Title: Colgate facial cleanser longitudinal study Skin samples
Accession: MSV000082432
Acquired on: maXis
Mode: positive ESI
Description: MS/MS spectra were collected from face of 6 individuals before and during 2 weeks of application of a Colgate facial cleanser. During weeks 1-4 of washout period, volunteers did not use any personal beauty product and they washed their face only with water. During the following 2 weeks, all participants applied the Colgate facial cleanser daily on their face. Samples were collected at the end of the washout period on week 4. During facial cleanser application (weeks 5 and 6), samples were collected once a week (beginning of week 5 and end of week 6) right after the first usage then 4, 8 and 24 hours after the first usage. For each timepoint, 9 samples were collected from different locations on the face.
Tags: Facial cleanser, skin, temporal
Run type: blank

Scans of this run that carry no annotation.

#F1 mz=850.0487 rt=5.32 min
#MZ	norm. int.
167.073	11
245.141	10
344.943	12
386.166	9
437.190	17
451.943	9
471.307	9
495.264	9
507.304	10
543.958	13
563.966	14
655.978	9
691.308	9
808.004	100
809.021	18
847.424	11
848.439	14
850.048	44

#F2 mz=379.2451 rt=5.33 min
#MZ	norm. int.
106.072	5
137.060	5
180.084	4
185.114	4
201.162	3
209.158	6
215.184	5
239.151	3
248.131	3
271.196	3
271.258	3
287.041	4
290.216	4
340.172	3
343.269	3
346.196	5
377.231	10
379.246	100

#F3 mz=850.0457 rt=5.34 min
#MZ	norm. int.
103.068	8
215.105	8
245.930	9
257.033	8
257.157	7
267.085	7
298.910	8
391.937	6
432.236	8
457.150	8
483.253	10
521.256	7
575.038	6
675.989	8
808.007	100
808.990	12
810.022	10
850.057	26

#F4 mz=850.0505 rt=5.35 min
#MZ	norm. int.
95.048	10
234.160	11
263.169	10
304.919	12
339.141	10
345.138	11
387.216	13
393.182	10
431.236	18
471.986	9
512.357	10
550.402	13
563.323	10
563.973	12
808.000	100
809.008	16
848.486	12
850.047	83

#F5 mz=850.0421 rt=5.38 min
#MZ	norm. int.
208.106	10
253.078	10
259.027	10
295.148	12
299.212	10
381.231	10
390.004	10
427.254	10
431.951	14
437.211	10
465.254	13
469.961	10
515.292	11
675.982	29
694.994	12
808.004	100
809.002	22
850.041	23

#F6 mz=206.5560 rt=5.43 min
#MZ	norm. int.
100.988	6
105.034	100
106.034	6
160.988	20
161.994	3
166.098	7
176.987	8
181.961	11
186.042	8
195.008	6
197.011	19
200.999	5

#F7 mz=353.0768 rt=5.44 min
#MZ	norm. int.
101.057	18
113.057	17
137.097	11
149.056	10
193.122	26
208.141	16
271.924	5
291.199	11
301.031	31
313.146	9
316.007	10
331.300	12
353.078	100

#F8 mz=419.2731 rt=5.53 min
#MZ	norm. int.
183.132	9
221.235	10
241.161	12
246.118	12
246.135	8
249.180	10
252.122	7
271.192	6
280.204	10
281.174	10
310.227	15
343.219	10
355.311	7
387.263	7
407.116	8
417.223	14
417.255	10
419.278	100

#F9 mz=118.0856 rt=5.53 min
#MZ	norm. int.
109.068	12
118.085	100

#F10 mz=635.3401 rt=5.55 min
#MZ	norm. int.
113.060	22
123.114	21
263.015	21
263.166	21
265.148	28
296.202	22
319.224	51
320.231	32
324.138	21
337.105	100
338.108	35
353.146	25
419.248	21
512.343	23
589.390	27
633.373	54
633.406	37
635.335	58

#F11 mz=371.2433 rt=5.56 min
#MZ	norm. int.
92.057	16
97.098	38
125.095	17
151.074	17
173.132	16
189.106	11
211.065	12
239.038	9
239.128	15
243.133	10
259.239	12
268.260	16
291.195	10
309.172	8
334.261	15
369.252	8
369.301	19
371.243	100

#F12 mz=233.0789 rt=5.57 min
#MZ	norm. int.
107.085	15
157.099	12
185.938	7
215.141	8
217.111	16
233.082	100

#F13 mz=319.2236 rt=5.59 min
#MZ	norm. int.
91.049	17
93.069	7
141.127	14
151.099	11
163.148	14
164.152	11
255.174	19
261.136	6
275.206	12
317.264	6
319.222	100

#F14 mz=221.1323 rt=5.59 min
#MZ	norm. int.
143.082	25
189.128	22
221.131	100

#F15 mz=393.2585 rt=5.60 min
#MZ	norm. int.
145.099	11
161.131	13
171.076	7
189.025	12
190.083	15
213.126	11
248.176	26
248.207	9
262.984	10
305.181	10
347.186	9
349.242	12
351.133	9
355.252	9
375.211	8
377.230	15
377.264	9
393.259	100

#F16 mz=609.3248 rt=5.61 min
#MZ	norm. int.
209.117	7
211.098	13
227.164	6
267.148	8
275.194	7
285.006	9
304.156	8
319.239	7
348.215	7
351.228	7
365.190	10
399.252	8
421.218	11
444.336	7
606.405	7
607.347	13
607.404	8
609.330	100

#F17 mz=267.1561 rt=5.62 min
#MZ	norm. int.
163.146	9
173.092	10
223.797	5
227.088	10
231.958	13
249.143	5
249.189	8
251.200	19
265.018	11
265.172	7
267.155	100

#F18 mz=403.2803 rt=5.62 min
#MZ	norm. int.
95.083	10
108.083	10
115.039	13
133.098	9
153.090	12
163.077	8
164.073	9
164.116	11
171.135	11
227.050	8
277.198	9
297.232	8
309.208	9
368.286	8
379.130	8
387.232	9
401.217	11
403.280	100

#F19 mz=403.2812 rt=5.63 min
#MZ	norm. int.
107.087	11
153.020	9
162.126	11
163.070	10
169.031	11
183.141	9
187.121	9
187.150	8
201.144	7
209.146	8
237.188	14
249.111	12
303.186	9
327.237	11
385.275	28
401.202	10
401.263	8
403.283	100

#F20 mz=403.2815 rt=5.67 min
#MZ	norm. int.
149.057	6
171.134	7
193.087	5
209.116	6
219.180	5
229.047	5
229.071	8
235.080	4
245.042	5
247.131	5
291.165	5
317.171	4
358.100	8
381.081	7
384.274	5
385.211	4
401.269	14
403.281	100

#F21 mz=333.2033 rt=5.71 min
#MZ	norm. int.
97.099	4
149.059	13
150.066	18
249.149	14
262.197	14
288.233	11
301.103	10
331.206	35
333.199	100

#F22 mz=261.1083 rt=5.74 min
#MZ	norm. int.
125.096	10
142.934	6
177.114	5
179.107	8
184.139	8
221.145	2
225.152	15
243.151	8
261.108	100

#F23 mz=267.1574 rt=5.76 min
#MZ	norm. int.
107.051	7
109.102	9
147.119	12
193.078	9
199.167	15
205.125	2
230.183	7
267.154	100

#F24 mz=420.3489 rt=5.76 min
#MZ	norm. int.
104.069	41
107.086	31
145.097	14
171.140	11
183.121	12
251.123	4
285.126	12
311.099	9
316.299	10
321.211	14
355.192	16
361.169	17
403.138	6
403.295	13
420.348	100

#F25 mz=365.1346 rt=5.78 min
#MZ	norm. int.
95.088	9
123.116	8
177.167	9
191.065	5
203.030	10
230.063	2
251.152	5
253.208	5
277.210	6
290.066	7
294.994	3
305.205	7
311.084	6
313.255	7
363.257	8
365.138	100

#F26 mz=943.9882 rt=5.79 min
#MZ	norm. int.
157.054	100
190.115	89
195.139	53
223.113	63
265.092	53
269.134	57
404.223	68
482.312	62
581.309	72
619.357	54
634.389	50
658.374	68
665.306	54
671.391	66
828.964	51
874.469	52
910.502	69
923.529	53

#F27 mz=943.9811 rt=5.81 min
#MZ	norm. int.
81.033	23
149.097	22
177.122	19
223.127	19
244.218	19
293.213	24
311.130	24
357.177	21
371.248	21
389.124	21
479.293	22
503.226	23
657.306	19
711.177	19
712.333	21
829.515	22
940.470	21
943.991	100

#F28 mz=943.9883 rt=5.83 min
#MZ	norm. int.
141.090	18
163.109	22
169.120	39
189.113	16
189.124	17
192.064	23
215.125	19
323.185	18
378.217	17
398.209	20
411.193	17
591.327	19
597.394	20
612.376	18
619.266	19
868.022	22
889.508	17
943.978	100

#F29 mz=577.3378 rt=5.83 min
#MZ	norm. int.
131.121	27
181.089	39
195.138	29
209.153	28
234.154	27
245.163	31
255.166	26
275.125	47
276.133	25
283.074	29
295.223	27
334.219	31
396.256	23
442.264	24
502.385	27
575.289	36
575.335	35
577.329	100

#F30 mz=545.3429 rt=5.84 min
#MZ	norm. int.
109.099	25
118.071	28
131.976	25
165.098	25
205.116	26
211.068	23
215.138	31
219.107	23
227.136	26
259.130	34
277.136	29
332.132	25
363.213	32
387.267	37
475.178	28
526.394	25
543.323	60
545.337	100

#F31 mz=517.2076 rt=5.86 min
#MZ	norm. int.
99.080	48
104.112	22
113.061	28
149.067	25
175.146	23
193.092	25
195.112	27
247.143	24
249.158	25
255.164	23
261.116	27
265.104	23
307.114	53
317.220	27
329.211	21
459.252	42
515.295	42
515.364	100

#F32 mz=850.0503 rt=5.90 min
#MZ	norm. int.
249.110	13
279.192	11
287.122	9
288.002	11
359.950	11
393.240	9
442.314	9
533.320	9
675.990	8
690.315	8
731.416	8
808.006	100
808.998	10
847.468	10
847.574	9
848.450	10
848.478	9
850.043	30

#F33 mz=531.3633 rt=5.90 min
#MZ	norm. int.
109.099	18
116.981	14
227.164	17
233.073	16
251.138	16
262.151	25
279.212	21
293.174	20
344.216	26
415.275	33
446.213	17
447.272	17
455.293	15
500.169	16
510.354	14
516.321	15
529.344	69
531.366	100

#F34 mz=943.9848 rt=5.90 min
#MZ	norm. int.
143.104	26
173.127	30
173.994	16
205.009	17
212.156	20
309.163	17
319.141	23
335.230	19
345.199	18
371.215	19
391.255	21
417.246	18
469.364	17
489.272	16
585.360	24
743.410	17
786.484	18
943.987	100

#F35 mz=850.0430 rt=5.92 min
#MZ	norm. int.
95.047	11
167.103	11
184.073	14
194.005	10
213.120	11
228.142	11
247.004	10
253.110	11
283.086	15
319.956	16
539.324	10
563.964	16
564.964	11
675.991	18
808.000	100
809.007	25
848.466	14
850.042	27

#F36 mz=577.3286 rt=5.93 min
#MZ	norm. int.
123.041	29
132.091	26
193.052	24
195.097	23
222.085	30
261.108	24
275.123	76
279.111	33
287.173	35
320.229	24
355.201	25
376.226	23
435.247	34
437.257	24
527.347	29
575.296	42
575.344	49
577.334	100

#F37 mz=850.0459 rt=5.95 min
#MZ	norm. int.
207.087	16
212.909	21
225.110	16
265.148	16
315.158	18
379.225	18
450.227	17
451.950	18
483.245	17
487.260	17
523.282	18
554.265	17
603.426	16
675.967	21
675.996	24
808.010	100
847.465	21
850.048	89

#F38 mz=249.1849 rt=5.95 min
#MZ	norm. int.
193.161	100

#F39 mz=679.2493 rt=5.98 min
#MZ	norm. int.
229.168	4
232.132	4
337.104	100
338.107	20
365.133	50
366.140	10
367.138	4
394.227	3
463.300	3
641.435	4
676.413	4
677.307	4
677.426	4

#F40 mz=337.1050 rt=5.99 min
#MZ	norm. int.
105.036	4
110.070	5
170.121	1
175.147	2
196.101	3
237.114	4
317.200	3
319.136	3
319.232	7
321.245	2
329.180	2
335.218	10
337.103	100

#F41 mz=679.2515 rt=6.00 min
#MZ	norm. int.
151.122	3
183.109	4
335.217	4
337.105	100
337.230	3
338.109	13
365.137	50
366.139	18
367.138	4
387.218	3
425.288	3
677.396	5
677.423	5

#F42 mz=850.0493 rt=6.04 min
#MZ	norm. int.
184.069	9
343.155	11
368.184	10
369.971	9
379.201	9
433.258	11
447.283	9
471.967	11
531.298	11
675.988	22
691.358	11
731.453	9
808.003	100
809.008	18
847.420	9
847.528	14
848.436	10
850.056	27

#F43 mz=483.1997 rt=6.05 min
#MZ	norm. int.
127.072	22
174.156	14
192.093	16
203.137	16
211.130	29
243.141	26
269.145	15
313.275	100
353.193	15
363.261	24
373.242	18
382.327	22
406.329	16
423.262	20
449.248	17
455.324	16
466.310	20
467.290	15

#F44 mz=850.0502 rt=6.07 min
#MZ	norm. int.
227.927	11
245.007	9
254.982	9
262.185	9
267.093	10
404.930	8
409.216	9
521.247	8
547.368	10
655.972	15
675.977	28
746.948	9
760.402	9
807.998	100
808.987	18
829.508	11
848.472	19
850.049	45

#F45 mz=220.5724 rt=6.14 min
#MZ	norm. int.
105.032	100
106.038	20
128.101	19
154.978	11
161.092	9
164.074	25
197.006	23
215.016	26

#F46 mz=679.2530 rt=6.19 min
#MZ	norm. int.
337.105	26
338.106	9
365.134	100
366.141	20
367.141	5
663.421	3
677.408	4
677.448	3

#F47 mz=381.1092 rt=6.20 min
#MZ	norm. int.
95.049	14
125.093	15
191.108	12
223.177	12
273.095	9
306.207	14
325.102	6
363.310	8
381.104	100

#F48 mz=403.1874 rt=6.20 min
#MZ	norm. int.
99.083	8
105.032	14
106.038	4
163.077	100
164.080	16
165.083	8
181.084	5
199.131	5
255.161	4
261.112	4
269.194	4
289.176	5
321.243	3
343.150	5
365.138	8
366.248	5
401.277	4

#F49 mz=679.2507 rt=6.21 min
#MZ	norm. int.
95.049	3
125.094	4
131.066	3
159.110	3
185.117	4
191.103	4
217.103	3
247.201	3
335.222	4
337.101	48
338.108	15
345.147	4
365.136	100
366.137	24
485.318	3
508.334	4
676.409	4
677.411	5

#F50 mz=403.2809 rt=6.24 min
#MZ	norm. int.
133.083	21
163.072	37
171.130	20
233.079	31
245.039	24
270.150	20
283.261	21
286.214	27
323.235	14
333.134	17
333.170	17
333.203	19
343.227	44
347.303	22
367.287	17
369.235	15
401.279	11
403.286	100

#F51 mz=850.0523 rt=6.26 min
#MZ	norm. int.
165.094	11
177.127	8
203.109	10
231.122	8
245.930	10
248.910	8
278.222	9
279.163	10
299.931	9
319.932	10
369.233	9
460.996	9
588.353	10
675.992	19
808.008	100
808.966	12
847.468	12
850.052	32

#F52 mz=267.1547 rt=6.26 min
#MZ	norm. int.
149.122	7
157.122	13
185.149	14
221.154	10
249.069	14
251.203	18
267.155	100

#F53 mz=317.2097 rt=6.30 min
#MZ	norm. int.
81.071	28
90.976	36
105.040	40
149.056	100
223.205	30
258.192	33
259.150	28
263.026	30
299.255	20
315.199	44

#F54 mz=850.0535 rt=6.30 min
#MZ	norm. int.
123.042	13
164.961	12
183.952	11
244.163	13
298.911	12
326.939	12
335.203	12
348.975	14
471.953	11
503.959	16
531.261	11
552.009	11
675.979	32
765.946	19
803.437	13
807.996	100
809.000	16
850.046	25

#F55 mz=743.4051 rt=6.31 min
#MZ	norm. int.
147.071	33
163.108	20
205.119	19
207.140	23
209.087	25
218.189	20
307.159	20
316.086	22
351.189	23
375.188	21
381.230	20
403.284	38
419.324	21
449.284	26
483.367	100
525.309	28
597.350	22
741.417	22

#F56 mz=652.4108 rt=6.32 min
#MZ	norm. int.
75.074	8
124.075	7
153.091	7
177.113	7
184.073	100
185.074	9
223.076	7
227.157	10
253.120	8
269.196	8
323.193	8
327.147	7
337.109	43
338.108	11
361.192	7
649.456	47
650.452	51
652.419	49

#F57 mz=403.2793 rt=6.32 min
#MZ	norm. int.
109.099	4
115.045	6
121.101	4
141.012	5
168.097	4
187.024	21
188.026	3
215.019	12
245.064	3
251.133	4
271.082	10
285.190	7
286.217	4
299.142	3
302.204	4
386.271	4
401.228	4
403.280	100

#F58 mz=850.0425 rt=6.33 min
#MZ	norm. int.
183.093	17
207.143	13
224.131	13
249.114	15
310.173	15
315.061	14
350.151	17
357.157	16
371.978	22
429.170	16
431.952	22
467.292	15
520.341	14
807.997	100
809.009	29
847.462	73
848.477	63
850.044	41

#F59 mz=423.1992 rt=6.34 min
#MZ	norm. int.
123.122	6
149.133	8
206.160	6
229.189	8
239.154	6
250.194	7
251.126	10
265.074	6
294.060	6
311.127	7
367.130	13
389.268	6
407.225	7
407.322	4
407.376	7
408.335	8
420.277	7
423.197	100

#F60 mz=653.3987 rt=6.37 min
#MZ	norm. int.
119.045	13
149.136	11
155.109	12
161.093	12
183.111	10
189.109	11
217.121	11
219.118	12
233.069	11
253.137	13
291.239	11
337.103	31
449.295	13
465.276	16
609.343	17
650.443	18
651.405	18
653.398	100
